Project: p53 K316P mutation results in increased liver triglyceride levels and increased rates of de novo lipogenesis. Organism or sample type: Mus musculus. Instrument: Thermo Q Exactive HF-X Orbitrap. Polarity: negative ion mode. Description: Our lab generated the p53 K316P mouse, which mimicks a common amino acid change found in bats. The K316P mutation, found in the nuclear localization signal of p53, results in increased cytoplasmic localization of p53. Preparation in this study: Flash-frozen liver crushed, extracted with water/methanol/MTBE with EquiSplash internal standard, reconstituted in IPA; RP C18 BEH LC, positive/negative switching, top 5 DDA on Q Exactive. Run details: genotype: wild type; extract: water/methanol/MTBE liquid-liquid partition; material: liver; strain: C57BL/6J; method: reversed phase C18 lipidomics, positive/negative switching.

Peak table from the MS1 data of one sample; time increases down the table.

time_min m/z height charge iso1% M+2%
5.32 368.9974 1.0e5 - - -
5.32 240.9895 1.0e5 - - -
5.32 395.0126 8.4e4 - - -
5.34 1765.9486 1.3e5 - - -
5.34 442.0198 8.1e4 - - -
5.34 232.9842 7.8e4 - - -
5.34 283.0012 7.6e4 - - -
5.38 483.0075 1.1e5 - - -
5.38 332.9978 1.1e5 - - -
5.38 302.0307 9.8e4 - - -
5.38 396.9911 9.5e4 - - -
5.38 637.5171 9.4e4 - - -
5.38 1198.8167 9.1e4 - - -
5.38 411.0067 7.4e4 - - -
5.41 487.0016 9.6e4 - - -
5.41 315.0071 8.0e4 - - -
5.41 363.0069 7.3e4 - - -
5.45 582.3785 7.2e5 1 33 -
5.45 522.3571 5.9e5 1 28 -
5.45 639.5328 1.7e5 - - -
5.45 379.0002 8.8e4 - - -
5.47 499.3643 1.1e5 - - -
5.47 1075.0742 1.1e5 - - -
5.47 1566.9651 9.8e4 - - -
5.47 401.0040 9.4e4 - - -
5.47 257.0043 7.9e4 - - -
5.47 354.2040 7.3e4 - - -
5.49 398.9875 1.1e5 - - -
5.49 680.0377 9.6e4 - - -
5.49 338.9883 7.9e4 - - -
5.52 464.3149 3.0e5 - - -
5.52 1799.1159 1.6e5 - - -
5.52 331.0006 8.8e4 - - -
5.52 410.9878 8.1e4 - - -
5.52 395.0131 7.0e4 - - -
5.54 640.5162 2.2e5 - - -
5.54 461.0040 1.1e5 - - -
5.54 350.9885 8.5e4 - - -
5.54 436.9854 7.8e4 - - -
5.54 464.9984 7.2e4 - - -
5.56 863.5437 3.4e5 - - -
5.56 399.0069 8.1e4 - - -
5.58 477.3052 2.8e5 - - -
5.58 525.0185 9.9e4 - - -
5.58 469.2848 8.7e4 - - -
5.58 288.9915 7.0e4 - - -
5.60 752.5149 8.7e4 - - -
5.60 350.1258 8.5e4 - - -
5.60 428.9976 8.1e4 - - -
5.60 845.0765 8.0e4 - - -
5.60 340.9839 7.5e4 - - -
5.62 280.9846 9.7e4 - - -
5.62 305.0027 9.5e4 - - -
5.64 494.3259 1.4e5 - - -
5.64 863.6144 1.1e5 - - -
5.64 284.0204 9.2e4 - - -
5.64 316.9840 8.9e4 - - -
5.64 218.7605 7.9e4 - - -
5.64 298.0722 6.8e4 - - -
5.66 466.3310 2.0e5 - - -
5.66 346.9944 9.3e4 - - -
5.66 394.9949 8.3e4 - - -
5.66 641.5204 8.0e4 - - -
5.66 479.0146 7.3e4 - - -
5.68 463.2895 4.3e5 1 38 -
5.68 310.1781 8.0e4 - - -
5.68 385.0100 7.8e4 - - -
5.71 638.5008 1.7e5 - - -
5.71 497.0959 1.1e5 - - -
5.71 334.9942 9.9e4 - - -
5.71 268.9854 8.1e4 - - -
5.71 282.9816 7.1e4 - - -
5.72 909.0371 1.6e5 - - -
5.72 452.9987 1.1e5 - - -
5.72 246.9999 1.0e5 - - -
5.72 386.9885 7.6e4 - - -
5.72 302.9874 7.3e4 - - -
5.74 454.0367 1.1e5 - - -
5.74 370.9946 8.2e4 - - -
5.76 218.7664 2.7e5 - - -
5.76 363.0066 1.1e5 - - -
5.76 236.9957 1.0e5 - - -
5.76 432.9918 8.6e4 - - -
5.79 380.9973 9.3e4 - - -
5.79 353.0041 8.4e4 - - -
5.79 368.9976 7.7e4 - - -
5.81 752.5151 9.0e4 - - -
5.83 1265.9835 1.3e5 - - -
5.83 308.9978 1.1e5 - - -
5.83 276.9913 8.3e4 - - -
5.83 360.9912 6.7e4 - - -
5.85 423.0074 1.2e5 - - -
5.85 451.0012 1.1e5 - - -
5.85 292.9840 1.1e5 - - -
5.85 413.0043 1.0e5 - - -
5.85 424.9862 8.7e4 - - -
5.87 863.5294 3.1e5 1 37 -
5.87 322.9934 1.2e5 - - -
5.87 433.0103 1.1e5 - - -
5.87 416.9975 1.1e5 - - -
